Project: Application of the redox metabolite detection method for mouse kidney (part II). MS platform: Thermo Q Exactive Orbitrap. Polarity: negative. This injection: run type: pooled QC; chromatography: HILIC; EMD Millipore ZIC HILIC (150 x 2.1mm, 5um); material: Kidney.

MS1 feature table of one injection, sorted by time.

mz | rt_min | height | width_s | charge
673.865 | 10.61 | 4.5e4 | 9 | -
272.947 | 10.63 | 9.1e4 | 9 | -
291.012 | 10.63 | 7.4e4 | 9 | -
288.997 | 10.64 | 3.4e5 | 10 | -
292.924 | 10.64 | 3.2e5 | 10 | -
357.000 | 10.64 | 1.9e5 | 9 | 1
334.880 | 10.64 | 1.8e5 | 10 | -
198.918 | 10.64 | 1.7e5 | 17 | -
455.925 | 10.64 | 1.6e5 | 10 | -
252.924 | 10.64 | 1.4e5 | 15 | -
236.903 | 10.64 | 1.4e5 | 11 | -
307.008 | 10.64 | 1.3e5 | 10 | -
136.962 | 10.64 | 1.3e5 | 22 | -
314.880 | 10.64 | 1.1e5 | 11 | -
280.013 | 10.64 | 1.1e5 | 9 | -
330.953 | 10.64 | 1.0e5 | 10 | -
234.914 | 10.64 | 9.7e4 | 12 | -
316.938 | 10.64 | 9.7e4 | 9 | -
168.991 | 10.64 | 9.3e4 | 9 | -
366.975 | 10.64 | 8.2e4 | 7 | -
98.974 | 10.64 | 8.1e4 | 15 | -
454.839 | 10.64 | 7.6e4 | 11 | -
200.986 | 10.64 | 6.9e4 | 17 | -
316.955 | 10.64 | 6.2e4 | 7 | -
345.058 | 10.64 | 6.2e4 | 13 | -
261.007 | 10.64 | 5.9e4 | 11 | -
399.904 | 10.64 | 5.0e4 | 7 | -
308.969 | 10.64 | 5.0e4 | 7 | -
275.022 | 10.64 | 5.0e4 | 4 | -
330.902 | 10.64 | 4.9e4 | 9 | -
412.883 | 10.66 | 2.8e5 | 11 | -
260.892 | 10.66 | 4.6e4 | 11 | -
333.060 | 10.68 | 4.8e5 | 12 | 1
312.060 | 10.68 | 3.0e5 | 14 | 1
261.949 | 10.68 | 2.1e5 | 16 | -
152.927 | 10.68 | 1.9e5 | 22 | -
118.952 | 10.68 | 1.7e5 | 24 | -
261.038 | 10.68 | 1.6e5 | 11 | -
333.121 | 10.68 | 1.3e5 | 14 | 1
135.945 | 10.68 | 1.1e5 | 85 | -
116.983 | 10.68 | 1.1e5 | 43 | -
238.911 | 10.68 | 8.2e4 | 14 | -
575.885 | 10.68 | 7.2e4 | 10 | -
532.842 | 10.68 | 7.2e4 | 12 | -
220.900 | 10.68 | 7.1e4 | 14 | -
136.950 | 10.68 | 5.4e4 | 9 | -
210.017 | 10.68 | 5.0e4 | 9 | -
163.062 | 10.68 | 4.9e4 | 41 | -
220.147 | 10.68 | 4.8e4 | 9 | -
412.870 | 10.68 | 4.8e4 | 11 | -
336.062 | 10.70 | 1.1e5 | 10 | -
629.138 | 10.72 | 4.4e5 | 13 | 1
336.888 | 10.72 | 1.5e5 | 20 | -
434.865 | 10.72 | 1.3e5 | 14 | -
274.141 | 10.72 | 1.1e5 | 14 | -
348.026 | 10.72 | 7.8e4 | 9 | -
320.076 | 10.72 | 6.9e4 | 16 | -
192.920 | 10.72 | 6.7e4 | 22 | -
428.847 | 10.72 | 5.9e4 | 9 | -
467.045 | 10.72 | 5.6e4 | 7 | -
456.847 | 10.72 | 5.1e4 | 13 | -
408.047 | 10.72 | 5.0e4 | 8 | -
328.937 | 10.74 | 3.0e5 | 16 | -
390.955 | 10.74 | 9.7e4 | 17 | -
330.871 | 10.74 | 5.1e4 | 15 | -
473.170 | 10.74 | 5.1e4 | 9 | -
407.028 | 10.75 | 5.2e5 | 17 | 1
425.039 | 10.75 | 3.2e5 | 11 | -
349.022 | 10.75 | 2.7e5 | 9 | 1
346.948 | 10.75 | 2.5e5 | 17 | -
409.044 | 10.75 | 1.4e5 | 11 | -
285.019 | 10.75 | 1.2e5 | 18 | -
356.862 | 10.75 | 9.3e4 | 13 | -
362.997 | 10.75 | 7.2e4 | 10 | -
123.999 | 10.75 | 7.0e4 | 39 | -
396.992 | 10.75 | 6.2e4 | 11 | -
365.054 | 10.75 | 5.8e4 | 7 | -
392.016 | 10.75 | 5.7e4 | 13 | -
114.020 | 10.75 | 5.6e4 | 35 | -
377.015 | 10.75 | 5.3e4 | 21 | -
409.008 | 10.75 | 5.2e4 | 9 | -
450.829 | 10.75 | 4.8e4 | 9 | -
434.851 | 10.75 | 4.8e4 | 7 | -
239.060 | 10.75 | 4.7e4 | 22 | -
406.032 | 10.77 | 1.3e5 | 14 | -
387.011 | 10.77 | 4.8e4 | 13 | -
88.988 | 10.79 | 3.1e5 | 15 | -
217.119 | 10.79 | 2.0e5 | 13 | -
503.162 | 10.79 | 1.4e5 | 17 | 1
221.060 | 10.79 | 1.1e5 | 12 | -
442.053 | 10.79 | 1.1e5 | 15 | -
169.087 | 10.79 | 8.4e4 | 9 | -
278.036 | 10.79 | 7.9e4 | 16 | -
133.087 | 10.79 | 7.8e4 | 69 | -
424.056 | 10.79 | 7.6e4 | 13 | -
110.025 | 10.79 | 7.5e4 | 33 | -
304.992 | 10.79 | 6.5e4 | 11 | -
342.058 | 10.79 | 6.2e4 | 9 | -
290.037 | 10.79 | 5.7e4 | 13 | -
91.040 | 10.79 | 5.7e4 | 48 | -
357.970 | 10.79 | 5.4e4 | 17 | -
312.978 | 10.79 | 5.1e4 | 13 | -
582.857 | 10.79 | 4.9e4 | 4 | -
229.959 | 10.79 | 4.8e4 | 7 | -
284.023 | 10.79 | 4.7e4 | 7 | -
394.965 | 10.83 | 5.1e5 | 4 | 1
135.024 | 10.83 | 3.5e5 | 15 | -
393.012 | 10.83 | 2.6e5 | 23 | -
361.008 | 10.83 | 2.0e5 | 22 | -
207.025 | 10.83 | 1.6e5 | 11 | -
468.915 | 10.83 | 1.0e5 | 13 | -
390.037 | 10.83 | 9.5e4 | 7 | -
559.179 | 10.83 | 8.9e4 | 12 | -
397.068 | 10.83 | 8.1e4 | 13 | -
298.060 | 10.83 | 8.0e4 | 13 | -
155.108 | 10.83 | 7.4e4 | 167 | -
418.975 | 10.83 | 7.3e4 | 16 | -
342.948 | 10.83 | 7.3e4 | 9 | -
232.925 | 10.83 | 6.5e4 | 9 | -
318.096 | 10.83 | 6.0e4 | 9 | -
279.085 | 10.83 | 5.8e4 | 9 | -
446.920 | 10.83 | 5.0e4 | 7 | -
566.893 | 10.83 | 5.0e4 | 7 | -
406.044 | 10.83 | 4.6e4 | 7 | -
446.933 | 10.85 | 1.1e5 | 13 | -
75.009 | 10.86 | 5.1e5 | 35 | -
326.974 | 10.86 | 5.1e5 | 16 | -
255.075 | 10.86 | 4.6e5 | 12 | -
135.035 | 10.86 | 4.3e5 | 15 | -
348.956 | 10.86 | 3.0e5 | 20 | 1
456.993 | 10.86 | 2.4e5 | 11 | -
224.033 | 10.86 | 1.3e5 | 4 | -
72.993 | 10.86 | 1.2e5 | 24 | -
314.980 | 10.86 | 1.0e5 | 14 | -
306.113 | 10.86 | 8.8e4 | 8 | -
462.897 | 10.86 | 8.0e4 | 13 | -
317.183 | 10.86 | 7.2e4 | 11 | -
424.951 | 10.86 | 6.5e4 | 15 | -
244.970 | 10.86 | 6.2e4 | 13 | -
379.033 | 10.86 | 5.4e4 | 17 | -
306.940 | 10.86 | 5.4e4 | 13 | -
364.931 | 10.86 | 5.2e4 | 7 | -
452.984 | 10.86 | 5.0e4 | 7 | -
392.037 | 10.86 | 4.9e4 | 11 | -
426.043 | 10.86 | 4.7e4 | 7 | -
279.233 | 10.86 | 4.7e4 | 7 | -
467.034 | 10.86 | 4.5e4 | 4 | -
201.038 | 10.90 | 4.9e5 | 20 | -
299.015 | 10.90 | 4.4e5 | 21 | 1
359.120 | 10.90 | 4.4e5 | 16 | 1
394.068 | 10.90 | 4.0e5 | 16 | -
437.019 | 10.90 | 2.3e5 | 14 | -
367.106 | 10.90 | 1.6e5 | 17 | 1
303.131 | 10.90 | 1.2e5 | 14 | -
239.004 | 10.90 | 1.2e5 | 22 | -
555.109 | 10.90 | 9.2e4 | 13 | 1
497.055 | 10.90 | 8.8e4 | 10 | -
282.033 | 10.90 | 7.9e4 | 15 | -
245.126 | 10.90 | 7.7e4 | 12 | -
250.145 | 10.90 | 7.7e4 | 13 | -
364.921 | 10.90 | 7.1e4 | 10 | -
154.982 | 10.90 | 7.1e4 | 9 | -
480.983 | 10.90 | 6.8e4 | 15 | -
423.061 | 10.90 | 4.9e4 | 9 | -
235.014 | 10.92 | 1.7e5 | 21 | -
409.100 | 10.92 | 5.5e4 | 20 | -
459.001 | 10.93 | 1.6e5 | 10 | 1
351.038 | 10.93 | 1.4e5 | 13 | -
125.024 | 10.93 | 1.4e5 | 15 | -
320.997 | 10.93 | 1.3e5 | 20 | -
416.041 | 10.93 | 1.2e5 | 15 | -
560.142 | 10.93 | 1.1e5 | 14 | 1
567.054 | 10.93 | 1.1e5 | 11 | -
241.031 | 10.93 | 1.0e5 | 20 | -
319.044 | 10.93 | 9.8e4 | 10 | -
289.141 | 10.93 | 9.1e4 | 13 | -
342.939 | 10.93 | 9.0e4 | 16 | -
474.966 | 10.93 | 8.9e4 | 8 | -
535.037 | 10.93 | 7.6e4 | 15 | -
213.186 | 10.93 | 7.0e4 | 9 | -
279.038 | 10.93 | 5.7e4 | 7 | -
245.028 | 10.93 | 5.7e4 | 15 | -
440.916 | 10.93 | 5.5e4 | 17 | -
594.926 | 10.93 | 5.0e4 | 7 | -
600.942 | 10.93 | 4.9e4 | 9 | -
205.053 | 10.93 | 4.8e4 | 11 | -
391.033 | 10.95 | 2.5e5 | 9 | -
309.992 | 10.95 | 1.3e5 | 22 | -
221.012 | 10.95 | 5.3e4 | 12 | -
157.012 | 10.97 | 3.5e5 | 22 | -
135.037 | 10.97 | 3.4e5 | 17 | -
505.989 | 10.97 | 2.9e5 | 17 | -
282.020 | 10.97 | 2.5e5 | 13 | -
317.147 | 10.97 | 2.2e5 | 13 | -
263.038 | 10.97 | 1.8e5 | 14 | -
219.049 | 10.97 | 1.3e5 | 15 | -
263.475 | 10.97 | 1.1e5 | 13 | 2
332.063 | 10.97 | 9.5e4 | 5 | -
74.994 | 10.97 | 8.3e4 | 11 | -
578.960 | 10.97 | 7.9e4 | 27 | 1
390.037 | 10.97 | 7.7e4 | 7 | -
313.081 | 10.97 | 5.9e4 | 14 | -
244.962 | 10.97 | 5.9e4 | 18 | -
239.060 | 10.97 | 5.7e4 | 7 | -
104.035 | 10.97 | 5.6e4 | 15 | -
240.548 | 10.97 | 5.4e4 | 20 | -
250.979 | 10.97 | 5.3e4 | 20 | -
253.086 | 10.97 | 5.2e4 | 9 | -
273.146 | 10.97 | 5.0e4 | 7 | -
342.980 | 10.97 | 4.9e4 | 9 | -
279.567 | 10.97 | 4.7e4 | 13 | -
431.030 | 10.97 | 4.7e4 | 7 | -
404.029 | 10.97 | 4.6e4 | 7 | -
325.520 | 10.99 | 8.2e4 | 14 | -
482.103 | 11.01 | 2.9e5 | 16 | 1
283.030 | 11.01 | 2.8e5 | 20 | -
388.966 | 11.01 | 1.9e5 | 23 | -
166.054 | 11.01 | 1.7e5 | 285 | -
402.995 | 11.01 | 1.5e5 | 12 | -
176.020 | 11.01 | 1.5e5 | 13 | -
527.957 | 11.01 | 1.2e5 | 16 | 1
587.031 | 11.01 | 9.8e4 | 14 | 1
366.108 | 11.01 | 9.6e4 | 9 | -
368.009 | 11.01 | 8.9e4 | 16 | -
365.084 | 11.01 | 8.6e4 | 16 | -
284.954 | 11.01 | 6.0e4 | 18 | -
363.068 | 11.01 | 4.8e4 | 16 | -
282.252 | 11.01 | 4.6e4 | 7 | -
223.029 | 11.01 | 4.6e4 | 8 | -
239.023 | 11.01 | 4.5e4 | 12 | -
387.970 | 11.01 | 4.5e4 | 15 | -
652.049 | 11.03 | 6.4e4 | 13 | 1
290.971 | 11.03 | 5.5e4 | 10 | -
206.989 | 11.04 | 9.4e4 | 30 | -
185.155 | 11.04 | 7.1e4 | 15 | -
372.004 | 11.04 | 6.2e4 | 17 | -
251.104 | 11.04 | 6.1e4 | 8 | -
282.522 | 11.04 | 6.1e4 | 10 | -
336.962 | 11.04 | 5.6e4 | 9 | -
164.057 | 11.04 | 4.6e4 | 9 | -
370.938 | 11.06 | 5.4e4 | 22 | -
254.989 | 11.08 | 6.8e4 | 12 | -
353.009 | 11.08 | 6.4e4 | 20 | -
189.052 | 11.08 | 6.1e4 | 9 | -
383.047 | 11.08 | 5.5e4 | 12 | -
112.999 | 11.08 | 4.9e4 | 61 | -
130.023 | 11.08 | 4.9e4 | 39 | -
570.074 | 11.08 | 4.7e4 | 16 | -
154.088 | 11.08 | 4.7e4 | 11 | -
118.041 | 11.08 | 4.6e4 | 9 | -
332.063 | 11.10 | 8.6e4 | 8 | -
460.028 | 11.12 | 8.8e4 | 12 | -
161.009 | 11.12 | 8.7e4 | 43 | -
136.962 | 11.12 | 7.2e4 | 61 | -
332.110 | 11.12 | 6.9e4 | 14 | -
482.009 | 11.12 | 6.8e4 | 14 | -
390.982 | 11.12 | 6.2e4 | 18 | -
454.076 | 11.14 | 9.3e4 | 13 | 1
180.522 | 11.15 | 2.7e5 | 15 | -
230.997 | 11.15 | 2.4e5 | 15 | 1
351.057 | 11.15 | 1.3e5 | 8 | -
177.546 | 11.15 | 1.2e5 | 15 | -
385.063 | 11.15 | 7.6e4 | 16 | -
400.063 | 11.15 | 6.0e4 | 11 | -
503.992 | 11.15 | 5.2e4 | 6 | -
196.929 | 11.15 | 5.0e4 | 48 | -
481.168 | 11.15 | 4.9e4 | 13 | -
282.084 | 11.15 | 4.8e4 | 8 | -
378.081 | 11.17 | 2.6e5 | 13 | 1
384.033 | 11.17 | 2.6e5 | 15 | 1
406.015 | 11.17 | 9.1e4 | 11 | -
289.115 | 11.17 | 8.7e4 | 13 | -
310.008 | 11.19 | 7.2e4 | 11 | -
536.069 | 11.19 | 6.5e4 | 11 | -
96.985 | 11.19 | 5.9e4 | 65 | -
175.036 | 11.19 | 4.5e4 | 11 | -
403.148 | 11.19 | 4.5e4 | 10 | -
351.057 | 11.22 | 4.7e5 | 4 | -
367.052 | 11.22 | 3.8e5 | 17 | -
332.063 | 11.22 | 3.4e5 | 4 | -
177.029 | 11.22 | 1.7e5 | 15 | -
620.023 | 11.22 | 5.3e4 | 13 | -
349.042 | 11.22 | 5.3e4 | 7 | -
278.999 | 11.22 | 5.0e4 | 12 | -
309.507 | 11.24 | 3.3e5 | 13 | -
259.022 | 11.26 | 5.2e5 | 14 | 1
174.017 | 11.26 | 8.2e4 | 41 | -
294.029 | 11.26 | 6.9e4 | 13 | -
764.056 | 11.26 | 6.3e4 | 15 | -
241.012 | 11.26 | 6.1e4 | 12 | -
224.083 | 11.26 | 5.7e4 | 49 | -
74.025 | 11.26 | 5.6e4 | 22 | -
148.033 | 11.26 | 5.5e4 | 39 | -
465.028 | 11.28 | 5.6e4 | 15 | -
87.009 | 11.30 | 2.7e5 | 70 | -
118.999 | 11.30 | 2.7e5 | 17 | -
96.977 | 11.30 | 2.0e5 | 20 | -
447.063 | 11.30 | 1.9e5 | 13 | 1
469.045 | 11.30 | 7.2e4 | 11 | -
98.025 | 11.30 | 6.9e4 | 118 | -
166.023 | 11.30 | 4.9e4 | 54 | -
199.970 | 11.30 | 4.6e4 | 13 | -
351.058 | 11.32 | 3.8e5 | 3 | 1
332.063 | 11.32 | 3.3e5 | 4 | -
346.056 | 11.32 | 2.4e5 | 3 | -
318.096 | 11.32 | 2.2e5 | 5 | 1
503.055 | 11.32 | 8.2e4 | 11 | -
347.040 | 11.32 | 7.0e4 | 4 | -
257.982 | 11.32 | 6.6e4 | 4 | -
316.991 | 11.32 | 5.1e4 | 11 | -
304.061 | 11.32 | 4.9e4 | 7 | -
171.007 | 11.33 | 2.1e5 | 22 | -
482.996 | 11.33 | 1.6e5 | 12 | 1
203.104 | 11.33 | 1.1e5 | 15 | -
253.002 | 11.33 | 1.1e5 | 5 | -
137.041 | 11.33 | 8.5e4 | 13 | -
149.009 | 11.33 | 7.9e4 | 15 | -
299.065 | 11.33 | 5.9e4 | 12 | -
300.040 | 11.33 | 5.7e4 | 7 | -
206.031 | 11.33 | 5.4e4 | 33 | -
240.890 | 11.33 | 5.3e4 | 5 | -
310.115 | 11.33 | 4.7e4 | 21 | -
481.001 | 11.37 | 2.4e5 | 15 | -
297.071 | 11.37 | 1.3e5 | 11 | -
235.954 | 11.37 | 7.3e4 | 44 | -
289.068 | 11.37 | 5.6e4 | 4 | -
239.997 | 11.37 | 5.2e4 | 9 | -
163.062 | 11.37 | 4.8e4 | 54 | -
168.981 | 11.41 | 3.2e5 | 15 | -
368.060 | 11.41 | 9.5e4 | 10 | -
239.140 | 11.41 | 7.6e4 | 30 | -
339.037 | 11.41 | 7.5e4 | 15 | -
118.041 | 11.41 | 5.6e4 | 50 | -
319.053 | 11.41 | 5.0e4 | 11 | -
344.160 | 11.42 | 8.5e4 | 13 | -
88.988 | 11.44 | 3.9e5 | 37 | -
116.960 | 11.44 | 3.3e5 | 13 | -
132.030 | 11.44 | 2.6e5 | 28 | -
152.989 | 11.44 | 1.5e5 | 63 | -
535.085 | 11.44 | 1.4e5 | 13 | 2
361.019 | 11.44 | 8.2e4 | 18 | -
147.049 | 11.44 | 5.8e4 | 13 | -
318.999 | 11.44 | 5.3e4 | 17 | -
395.969 | 11.44 | 4.7e4 | 7 | -
263.041 | 11.48 | 4.7e5 | 17 | 1
174.955 | 11.48 | 1.3e5 | 41 | -
197.977 | 11.48 | 7.9e4 | 9 | -
188.020 | 11.48 | 7.6e4 | 24 | -
383.001 | 11.48 | 7.5e4 | 15 | -
261.073 | 11.48 | 5.7e4 | 12 | -
304.079 | 11.48 | 4.8e4 | 12 | -
190.036 | 11.51 | 3.6e5 | 13 | -
325.016 | 11.51 | 9.9e4 | 14 | -
192.920 | 11.51 | 9.0e4 | 54 | -
127.999 | 11.51 | 8.7e4 | 28 | -
251.016 | 11.51 | 7.8e4 | 13 | -
380.048 | 11.51 | 6.4e4 | 25 | -
122.033 | 11.51 | 5.6e4 | 44 | -
331.070 | 11.51 | 5.6e4 | 13 | -
279.016 | 11.51 | 5.2e4 | 13 | -
290.100 | 11.53 | 1.1e5 | 11 | 1
403.113 | 11.53 | 5.9e4 | 15 | -
285.024 | 11.55 | 1.7e5 | 21 | -
313.931 | 11.55 | 5.0e4 | 10 | -
353.005 | 11.59 | 8.4e4 | 13 | -
189.088 | 11.59 | 6.9e4 | 15 | -
169.087 | 11.59 | 5.1e4 | 35 | -
208.935 | 11.59 | 4.8e4 | 20 | -
313.004 | 11.62 | 3.2e5 | 28 | -
270.939 | 11.62 | 2.9e5 | 14 | -
216.934 | 11.62 | 8.9e4 | 13 | -
365.931 | 11.62 | 6.5e4 | 13 | -
144.946 | 11.62 | 5.5e4 | 13 | -
132.995 | 11.62 | 5.5e4 | 13 | -
138.988 | 11.62 | 4.8e4 | 24 | -
348.917 | 11.64 | 8.4e4 | 16 | -
287.953 | 11.66 | 3.6e5 | 15 | -
209.976 | 11.66 | 2.4e5 | 17 | -
200.965 | 11.66 | 1.5e5 | 15 | -
166.975 | 11.66 | 1.3e5 | 17 | -
110.970 | 11.66 | 1.3e5 | 15 | -
262.953 | 11.66 | 1.2e5 | 16 | -
290.947 | 11.66 | 1.1e5 | 13 | -
168.963 | 11.66 | 7.4e4 | 9 | -
269.943 | 11.66 | 5.4e4 | 16 | -
194.082 | 11.66 | 5.0e4 | 11 | -
394.966 | 11.70 | 4.9e5 | 8 | 1
145.014 | 11.70 | 4.6e5 | 39 | -
135.971 | 11.70 | 3.7e5 | 144 | -
351.057 | 11.70 | 3.6e5 | 4 | -
115.004 | 11.70 | 3.4e5 | 11 | -
332.063 | 11.70 | 3.3e5 | 4 | -
171.007 | 11.70 | 2.8e5 | 9 | -
346.056 | 11.70 | 2.7e5 | 4 | -
318.096 | 11.70 | 2.5e5 | 6 | -
265.020 | 11.70 | 2.0e5 | 7 | -
78.959 | 11.70 | 2.0e5 | 17 | -
144.976 | 11.70 | 1.9e5 | 72 | -
138.942 | 11.70 | 1.5e5 | 9 | -
253.002 | 11.70 | 1.5e5 | 4 | -
